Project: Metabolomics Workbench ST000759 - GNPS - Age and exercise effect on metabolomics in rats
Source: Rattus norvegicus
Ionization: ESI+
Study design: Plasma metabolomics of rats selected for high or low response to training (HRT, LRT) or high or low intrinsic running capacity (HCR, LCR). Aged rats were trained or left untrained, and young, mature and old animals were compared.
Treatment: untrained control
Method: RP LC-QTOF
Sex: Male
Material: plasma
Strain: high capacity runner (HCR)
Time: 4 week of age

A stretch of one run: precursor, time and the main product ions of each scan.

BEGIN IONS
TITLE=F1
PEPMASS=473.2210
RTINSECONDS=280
147.0201 11
147.1167 3
165.0302 4
210.9913 3
229.0011 4
305.0345 4
361.0952 12
361.1942 2
417.1583 100
473.2201 49
END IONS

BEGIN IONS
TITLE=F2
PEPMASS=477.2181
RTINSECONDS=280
57.0733 2
159.0804 2
193.0413 2
213.1622 3
215.1409 8
223.0520 13
243.1734 3
271.2056 16
279.1133 24
305.0331 13
335.1765 50
343.0911 3
361.0963 32
417.1588 100
477.2129 5
END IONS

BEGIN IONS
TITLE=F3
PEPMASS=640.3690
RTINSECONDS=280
223.0517 3
224.0545 2
272.2089 2
279.1145 3
280.1168 3
335.1770 3
336.1802 4
337.1836 3
454.1258 5
455.1279 6
509.1836 3
510.1878 15
511.1901 25
566.2501 7
567.2524 26
622.3120 5
623.3134 100
END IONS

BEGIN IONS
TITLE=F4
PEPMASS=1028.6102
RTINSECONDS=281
391.2841 2
509.1808 5
565.2452 8
621.3080 100
638.3358 39
1028.6105 15
END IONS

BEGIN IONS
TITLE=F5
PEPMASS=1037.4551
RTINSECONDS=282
309.2758 2
335.1753 3
399.2561 7
414.2570 2
417.1564 21
417.3005 3
509.1862 7
565.2398 10
621.3054 100
622.3214 4
643.2767 9
644.2744 2
644.2969 3
645.3245 3
1031.9873 3
1037.4550 82
END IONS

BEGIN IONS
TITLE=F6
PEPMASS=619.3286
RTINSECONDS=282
295.1090 37
431.1313 100
END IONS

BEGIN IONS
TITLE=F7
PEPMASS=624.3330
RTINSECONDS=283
223.0503 10
224.0552 11
225.0572 8
272.2072 8
279.1140 8
280.1180 12
281.1194 9
336.1796 10
337.1829 11
338.1844 7
454.1248 6
455.1259 21
456.1303 25
510.1838 14
511.1877 65
512.1907 100
567.2498 25
568.2537 83
END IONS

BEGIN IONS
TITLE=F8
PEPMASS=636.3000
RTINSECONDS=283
219.1775 14
565.2081 44
619.2861 31
621.2732 10
621.3152 100
END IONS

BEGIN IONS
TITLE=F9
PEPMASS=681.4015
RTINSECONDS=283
215.1434 3
223.0519 6
271.2059 8
279.1147 9
335.1773 14
397.0594 3
453.1224 14
509.1838 44
565.2464 49
621.3073 100
622.3171 2
END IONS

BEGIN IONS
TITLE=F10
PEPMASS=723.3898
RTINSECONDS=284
60.0837 2
102.1292 91
103.1323 18
509.1841 3
510.1898 6
565.2501 2
566.2517 5
621.3090 19
622.3119 100
END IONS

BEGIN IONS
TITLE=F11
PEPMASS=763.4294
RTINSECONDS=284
143.0794 2
143.1185 65
143.1545 56
184.0719 4
621.3085 13
622.3093 4
638.3434 5
643.2862 11
703.2988 100
719.3251 5
721.3083 6
763.4272 75
END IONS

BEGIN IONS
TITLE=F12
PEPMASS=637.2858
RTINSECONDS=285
241.0701 2
335.1743 6
453.1227 8
509.1872 34
525.1631 6
525.1942 2
565.2479 26
581.2394 20
620.2734 2
620.2989 5
621.3067 100
622.3190 4
END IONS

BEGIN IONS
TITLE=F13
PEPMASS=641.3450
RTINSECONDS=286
455.1268 3
456.1319 3
510.1873 2
511.1897 10
512.1923 14
567.2502 5
568.2538 14
623.3130 5
624.3167 100
641.3431 20
END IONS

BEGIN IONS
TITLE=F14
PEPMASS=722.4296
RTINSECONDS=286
60.0830 1
100.1128 1
102.1286 45
509.1836 2
565.2439 2
621.3077 40
720.1194 1
722.4240 100
END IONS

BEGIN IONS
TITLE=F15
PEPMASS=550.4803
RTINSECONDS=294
88.1129 40
132.1367 1
204.9856 1
317.1073 5
318.1136 4
377.1151 1
378.1336 2
489.2714 1
490.2553 20
515.3314 2
515.3831 1
515.4214 1
515.4474 2
533.2828 1
533.4581 2
550.4814 100
END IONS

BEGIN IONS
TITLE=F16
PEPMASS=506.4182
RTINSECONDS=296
88.1134 80
102.1301 2
116.1073 3
116.1439 7
268.1884 5
376.2149 2
393.2971 4
446.3688 2
489.2059 2
506.4227 100
END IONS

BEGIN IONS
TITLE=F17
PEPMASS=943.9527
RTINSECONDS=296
133.0858 3
177.1143 3
283.1729 2
309.2780 41
310.2811 11
327.1972 3
591.4424 2
652.5134 3
723.5376 3
884.2344 2
932.2565 3
932.6121 6
932.9418 2
937.9385 15
938.2798 17
938.6125 12
940.9417 3
943.9557 100
END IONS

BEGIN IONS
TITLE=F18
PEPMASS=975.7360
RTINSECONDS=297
133.0891 3
309.1905 2
309.2747 4
310.2791 3
354.3717 3
355.3617 2
355.3834 3
413.2589 2
579.3250 3
585.4850 4
622.3065 2
652.4763 2
691.4587 59
877.6614 2
958.7162 33
969.9606 2
970.2726 2
975.7368 100
END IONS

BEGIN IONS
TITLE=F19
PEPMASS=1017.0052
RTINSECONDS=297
133.0868 3
177.1129 2
309.2775 22
310.2804 5
353.3054 1
371.2195 1
415.2657 2
419.2181 3
463.2499 2
476.3239 2
608.4790 2
1005.6379 1
1010.9810 3
1011.3199 19
1011.6500 5
1011.6763 2
1013.7531 1
1016.9966 100
END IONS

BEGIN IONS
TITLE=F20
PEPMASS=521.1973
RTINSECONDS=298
59.0625 9
88.1115 3
102.1274 3
147.0202 12
147.1131 6
165.0319 6
210.9906 4
305.0385 10
361.0981 7
361.1121 5
417.1608 100
442.9241 3
521.1996 75
END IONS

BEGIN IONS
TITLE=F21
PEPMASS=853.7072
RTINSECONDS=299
117.0912 4
175.1326 8
233.1739 6
291.2180 5
349.2586 3
541.3939 100
576.5051 3
836.6781 38
853.7054 84
END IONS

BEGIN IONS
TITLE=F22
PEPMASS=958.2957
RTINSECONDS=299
133.0841 3
177.1107 2
221.1395 2
265.1633 2
309.2780 39
310.2836 5
327.2003 2
371.2283 2
419.2272 2
723.5229 2
946.9250 1
946.9546 2
947.2778 2
952.2897 4
952.6206 17
952.9675 4
955.2217 3
958.2964 100
END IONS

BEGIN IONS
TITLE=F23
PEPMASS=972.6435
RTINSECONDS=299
89.0616 2
133.0854 4
177.1132 4
265.1625 2
283.1646 2
309.2764 38
310.2796 3
371.2245 2
485.3809 2
507.2716 1
784.5791 2
942.7016 3
961.2950 3
961.6176 3
966.9599 14
967.2961 17
969.5282 3
972.6369 100
END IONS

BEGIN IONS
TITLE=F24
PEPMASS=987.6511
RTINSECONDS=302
89.0614 2
133.0866 3
177.1133 3
309.2786 34
310.2823 9
371.2286 4
388.2462 2
441.3422 2
652.4873 3
697.4986 2
925.4772 7
927.4656 6
927.4948 2
981.9575 17
981.9872 6
982.3027 3
982.3365 4
987.6500 100
END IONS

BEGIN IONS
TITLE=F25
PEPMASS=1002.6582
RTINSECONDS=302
133.0867 2
175.1018 1
177.1091 1
309.2789 14
310.2757 4
310.3010 2
344.2310 1
591.4462 1
608.4896 2
663.5026 1
985.4732 1
991.3083 2
996.9713 14
997.3326 7
999.4350 1
1002.6583 100
END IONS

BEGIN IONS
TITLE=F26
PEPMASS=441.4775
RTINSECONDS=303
59.0631 11
88.0772 3
88.1137 100
101.0693 3
102.1295 12
111.0451 3
129.0521 3
155.0806 5
203.0782 4
315.1468 3
315.1579 7
354.2086 7
383.3094 11
423.3754 20
441.4774 67
END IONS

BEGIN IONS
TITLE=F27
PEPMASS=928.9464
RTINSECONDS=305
133.0860 2
175.0964 1
309.2780 26
310.2805 6
327.2168 1
344.2309 1
375.2062 3
503.3080 1
697.4966 1
866.9234 1
867.1342 1
917.5801 4
917.6014 1
917.9425 2
922.9621 1
923.2670 16
923.6226 3
928.9452 100
END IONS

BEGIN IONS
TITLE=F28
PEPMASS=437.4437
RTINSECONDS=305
57.0714 3
71.0874 3
88.1134 41
149.0243 56
150.0283 26
167.0334 11
168.0386 9
261.1490 4
279.1624 6
280.1563 8
350.2247 6
350.3322 10
377.1914 4
377.3490 13
391.2779 6
392.2871 100
420.3174 7
437.4451 35
END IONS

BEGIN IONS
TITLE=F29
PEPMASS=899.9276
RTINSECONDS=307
89.0619 3
100.1123 5
133.0863 6
177.1112 6
265.2420 4
309.2802 40
310.2818 14
311.2892 3
327.2003 4
331.1721 4
375.1903 3
888.5588 8
893.9175 14
894.2564 27
894.5751 3
894.6021 4
896.7473 5
899.9349 100
END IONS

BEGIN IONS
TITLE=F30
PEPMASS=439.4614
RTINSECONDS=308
88.1127 100
89.1150 3
149.0210 6
239.1510 3
240.1364 3
240.1550 3
319.1717 4
352.2014 3
352.2187 2
352.3602 31
353.2167 3
379.2892 40
394.2908 2
404.3214 4
422.1972 2
422.2494 2
422.3574 16
439.4557 83
END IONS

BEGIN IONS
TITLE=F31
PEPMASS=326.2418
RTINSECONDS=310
88.1132 100
89.1167 3
102.1347 11
127.0885 16
171.1098 2
183.0994 2
239.1456 19
266.1676 6
266.9788 6
281.1005 3
309.1700 15
309.1837 22
309.2207 12
309.2691 22
END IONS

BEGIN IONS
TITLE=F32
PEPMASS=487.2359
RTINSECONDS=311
97.0759 11
147.0205 9
147.1139 5
165.0338 7
225.0618 2
305.0263 4
361.0772 3
361.1067 3
415.8193 3
417.1588 100
427.3604 4
487.2350 53
END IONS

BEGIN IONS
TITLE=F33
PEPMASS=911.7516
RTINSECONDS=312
117.0906 3
175.1299 7
233.1768 4
291.2156 8
309.2830 2
349.2601 5
407.2970 2
599.4327 93
723.5292 2
894.7239 35
911.7399 100
END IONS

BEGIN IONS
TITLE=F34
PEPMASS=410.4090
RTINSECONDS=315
59.0627 70
71.0893 14
88.1111 29
102.1293 12
132.1360 17
149.0235 74
150.0263 90
151.0308 70
167.0332 31
169.0398 14
261.1515 13
262.9817 13
352.2021 11
393.2679 12
393.2914 60
393.3104 32
393.3316 32
410.4076 100
END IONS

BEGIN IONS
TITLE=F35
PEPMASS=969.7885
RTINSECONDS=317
117.0914 2
175.1339 4
233.1741 6
291.2188 4
349.2569 3
407.2990 2
465.3400 2
657.4772 82
952.7631 28
969.7928 100
END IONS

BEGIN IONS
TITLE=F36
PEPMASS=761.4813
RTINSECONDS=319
163.1125 4
179.1069 4
184.0734 5
219.1729 93
526.2838 3
632.3311 33
688.3930 39
701.2820 3
703.5759 2
744.4561 24
761.4827 100
END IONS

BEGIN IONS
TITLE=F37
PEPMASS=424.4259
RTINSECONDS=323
59.0627 100
59.0895 3
88.1148 5
89.0595 11
133.0862 16
177.1105 3
239.1478 68
295.1209 3
325.2780 7
325.3372 2
337.2206 2
364.2538 4
407.3380 35
407.3804 7
424.4269 77
END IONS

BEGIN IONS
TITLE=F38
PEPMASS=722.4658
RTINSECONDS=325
100.1118 4
101.1122 12
102.1285 100
125.0006 4
184.0726 62
185.0773 17
581.4398 10
621.3385 8
622.3530 13
623.3488 23
END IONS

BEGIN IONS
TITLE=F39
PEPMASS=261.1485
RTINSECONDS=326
59.0677 6
77.0401 3
88.1125 15
98.9746 100
99.0117 14
99.9817 32
102.1341 15
141.0083 13
141.0439 56
159.0391 18
160.0007 32
160.0374 41
201.0595 36
201.0807 10
201.0932 25
208.1956 21
220.0986 5
END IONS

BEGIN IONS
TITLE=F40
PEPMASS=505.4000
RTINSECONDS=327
59.0628 39
88.1122 1
118.0328 1
149.0219 1
392.2854 1
470.3631 1
475.2343 1
505.4039 100
END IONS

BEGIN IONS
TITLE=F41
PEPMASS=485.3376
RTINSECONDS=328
59.0624 8
265.2776 1
352.3570 1
483.7838 1
485.3398 100
END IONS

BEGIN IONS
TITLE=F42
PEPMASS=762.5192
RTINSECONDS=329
133.0852 5
184.0711 36
265.2466 6
309.2754 56
313.1666 5
316.1780 7
338.2791 14
413.2672 10
564.3633 6
621.4731 13
704.5009 23
704.5244 12
723.5210 5
727.5699 5
745.5502 8
745.5734 5
756.8372 8
762.5179 100
END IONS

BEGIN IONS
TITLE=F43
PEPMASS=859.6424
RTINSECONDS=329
413.2661 100
469.3303 17
469.3627 11
END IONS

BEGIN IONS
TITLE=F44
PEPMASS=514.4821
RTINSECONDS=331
88.1136 76
100.1117 3
119.0882 3
133.0921 2
135.0860 2
328.2021 6
329.2000 7
413.2560 2
413.2700 8
415.2249 8
454.3593 4
454.3837 3
496.4125 4
496.4581 3
497.3815 8
497.4099 2
514.4814 100
END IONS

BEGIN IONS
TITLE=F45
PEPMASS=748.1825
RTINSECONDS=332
89.0594 6
133.0876 9
184.0769 14
265.2459 6
309.2785 58
310.2632 3
310.2853 17
336.3002 6
459.2662 8
547.3271 2
719.5426 6
741.5405 9
742.5037 24
742.5767 6
743.5462 6
745.7686 2
748.1799 100
END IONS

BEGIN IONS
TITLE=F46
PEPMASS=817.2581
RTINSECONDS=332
59.0625 15
179.1067 35
184.0758 14
219.1730 81
220.1778 17
233.1861 10
318.1777 8
413.2562 7
470.2326 17
519.2948 11
582.3496 21
632.3372 12
688.4103 7
730.5400 71
744.4476 12
800.5065 54
800.5598 9
817.2614 100
END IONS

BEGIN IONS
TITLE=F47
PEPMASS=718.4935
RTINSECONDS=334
89.0596 4
133.0875 8
177.1116 3
184.0722 50
185.0760 7
186.0713 3
265.2560 4
309.2765 100
310.2800 8
327.2061 6
331.1730 3
700.5634 3
701.4322 5
712.8237 33
713.1547 11
END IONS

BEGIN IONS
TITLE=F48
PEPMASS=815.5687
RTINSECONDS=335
184.0746 32
219.1733 100
233.1859 18
233.1992 9
580.3372 4
609.2697 8
632.4683 18
730.5394 9
742.4749 5
756.4472 7
756.4805 21
757.5535 31
757.5750 7
776.5177 7
798.5605 30
806.4764 7
806.5074 12
806.5465 5
END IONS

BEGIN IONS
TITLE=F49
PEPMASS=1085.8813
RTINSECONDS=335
117.0903 2
175.1332 6
233.1781 6
309.2784 5
349.2534 3
407.2898 2
523.3845 2
752.5100 7
773.5510 88
807.4888 2
1068.7999 3
1068.8309 6
1068.8539 21
1079.2792 5
1082.4299 4
1085.8743 100
END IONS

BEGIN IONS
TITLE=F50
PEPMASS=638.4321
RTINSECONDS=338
88.1131 23
223.0510 1
271.2047 1
335.1726 1
453.1245 1
509.1835 7
565.2440 5
621.3051 31
636.3928 1
638.4302 100
END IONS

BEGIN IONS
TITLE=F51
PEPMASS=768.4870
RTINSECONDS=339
162.9589 3
184.0727 61
185.0768 3
569.4437 5
709.4120 15
709.4452 6
768.4869 100
END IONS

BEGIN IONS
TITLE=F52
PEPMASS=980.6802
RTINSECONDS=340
133.0894 1
177.1120 1
309.2794 17
327.1960 1
388.2610 1
441.3695 2
520.3584 1
802.5573 1
806.5037 1
807.5112 6
808.5176 1
822.4818 3
920.4171 2
920.5015 1
972.1653 10
977.2239 1
977.5681 1
980.6757 100
END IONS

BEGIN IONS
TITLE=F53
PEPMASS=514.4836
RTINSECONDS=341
83.0840 2
88.1141 82
100.1182 7
119.0902 4
133.0827 2
134.0877 3
328.1902 3
329.2056 5
413.2715 26
497.3954 5
514.4843 100
END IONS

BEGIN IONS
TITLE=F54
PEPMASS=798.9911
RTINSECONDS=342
149.0233 23
167.0319 11
184.0662 10
279.1687 12
309.2702 8
391.2841 100
739.4785 28
798.9908 13
END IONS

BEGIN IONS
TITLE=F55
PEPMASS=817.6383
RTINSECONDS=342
179.1050 3
184.0721 16
217.1569 3
219.1731 18
364.1879 3
576.2606 4
688.3871 8
730.5357 100
744.4487 11
759.5691 11
782.5086 2
800.5150 5
817.6395 3
END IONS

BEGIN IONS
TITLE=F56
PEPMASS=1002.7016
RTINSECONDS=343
177.1110 5
309.2778 100
310.2884 8
327.2039 3
335.2982 7
353.2992 10
371.2146 11
463.2579 6
591.3307 6
627.5228 19
627.5452 17
806.4688 5
806.5069 7
972.1613 8
985.6787 19
994.1790 81
999.4443 8
999.4857 6
END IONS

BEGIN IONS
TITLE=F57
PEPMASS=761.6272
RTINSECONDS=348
184.0732 26
703.5737 100
761.6161 18
END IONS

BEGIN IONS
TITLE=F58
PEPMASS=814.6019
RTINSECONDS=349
184.0731 13
631.4643 11
755.4598 11
756.5508 100
END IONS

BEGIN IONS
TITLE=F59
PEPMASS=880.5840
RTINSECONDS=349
184.0729 6
603.5325 100
781.5545 3
793.5535 5
863.5602 17
880.5823 73
END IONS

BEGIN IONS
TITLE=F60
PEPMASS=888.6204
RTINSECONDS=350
184.0733 10
627.5320 3
628.5364 20
830.5656 100
888.6094 35
END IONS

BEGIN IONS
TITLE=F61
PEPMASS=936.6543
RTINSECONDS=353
309.2783 14
595.4595 2
778.5383 7
780.5716 2
781.5499 2
790.5285 4
806.5637 3
807.5665 5
829.5552 3
854.5887 3
873.4523 2
876.4606 6
876.4935 3
878.5229 4
914.5366 4
928.0549 4
928.1379 8
936.6534 100
END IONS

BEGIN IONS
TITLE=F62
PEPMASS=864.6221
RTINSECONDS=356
184.0733 10
806.5675 100
864.6160 27
END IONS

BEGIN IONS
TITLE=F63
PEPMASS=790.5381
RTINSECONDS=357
146.9816 1
184.0730 3
369.3516 2
404.3877 1
585.4878 1
607.4681 12
731.4601 13
732.5456 1
790.5381 100
END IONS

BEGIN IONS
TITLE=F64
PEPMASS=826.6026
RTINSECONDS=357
184.0723 17
436.3384 2
643.4677 3
766.5270 2
767.4554 4
768.5507 81
808.5745 3
826.5902 100
END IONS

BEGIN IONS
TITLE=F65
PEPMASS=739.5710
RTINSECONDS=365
59.0630 2
556.5060 11
680.4962 23
739.5637 100
END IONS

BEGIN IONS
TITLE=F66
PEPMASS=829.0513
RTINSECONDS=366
146.9836 4
184.0726 3
513.2340 3
623.4982 11
624.5203 3
645.4845 100
646.4855 17
769.4741 94
770.4755 17
806.5637 6
807.5764 6
808.5819 2
825.9121 2
829.0535 22
END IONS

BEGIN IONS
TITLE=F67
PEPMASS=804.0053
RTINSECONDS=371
184.0728 52
185.0765 5
621.4814 20
745.4745 20
758.5632 6
782.5654 81
783.5684 100
784.5717 53
END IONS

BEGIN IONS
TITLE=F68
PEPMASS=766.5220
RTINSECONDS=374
184.0723 71
579.5306 23
580.5339 32
581.5374 100
623.4971 6
624.5074 10
625.5065 73
758.5659 29
764.1015 2
END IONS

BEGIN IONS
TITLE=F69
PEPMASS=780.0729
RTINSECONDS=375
184.0728 40
185.0761 5
597.4819 9
721.4763 9
758.5621 64
759.5687 100
760.5717 47
END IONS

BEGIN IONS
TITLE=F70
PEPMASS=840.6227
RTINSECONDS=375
184.0726 11
782.5644 100
840.6174 27
END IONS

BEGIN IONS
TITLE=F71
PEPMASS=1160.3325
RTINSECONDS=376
184.0739 6
597.4829 4
721.4736 8
745.4766 2
758.5587 65
759.5769 4
780.5447 100
781.5473 15
782.5632 30
804.5487 43
805.5611 2
1160.3252 81
END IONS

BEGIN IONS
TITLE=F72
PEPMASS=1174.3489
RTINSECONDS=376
184.0717 12
758.5635 70
759.5695 22
760.5702 7
780.5446 36
781.5504 26
782.5639 71
783.5653 15
784.5739 8
804.5495 6
806.5696 9
807.5573 9
808.5866 60
809.5825 9
830.5601 16
831.5722 12
832.5714 12
1174.3405 100
END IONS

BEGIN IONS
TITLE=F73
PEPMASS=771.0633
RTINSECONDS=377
184.0733 57
185.0778 6
503.3246 6
579.5338 20
580.5311 22
581.5379 100
582.5361 5
597.4806 6
598.4861 10
599.4977 5
722.4814 8
723.4805 10
753.5530 5
758.5663 59
759.5720 83
760.5740 57
761.5757 20
771.0546 39
END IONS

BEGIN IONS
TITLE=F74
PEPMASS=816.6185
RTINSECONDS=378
184.0730 13
758.5669 100
816.6183 23
END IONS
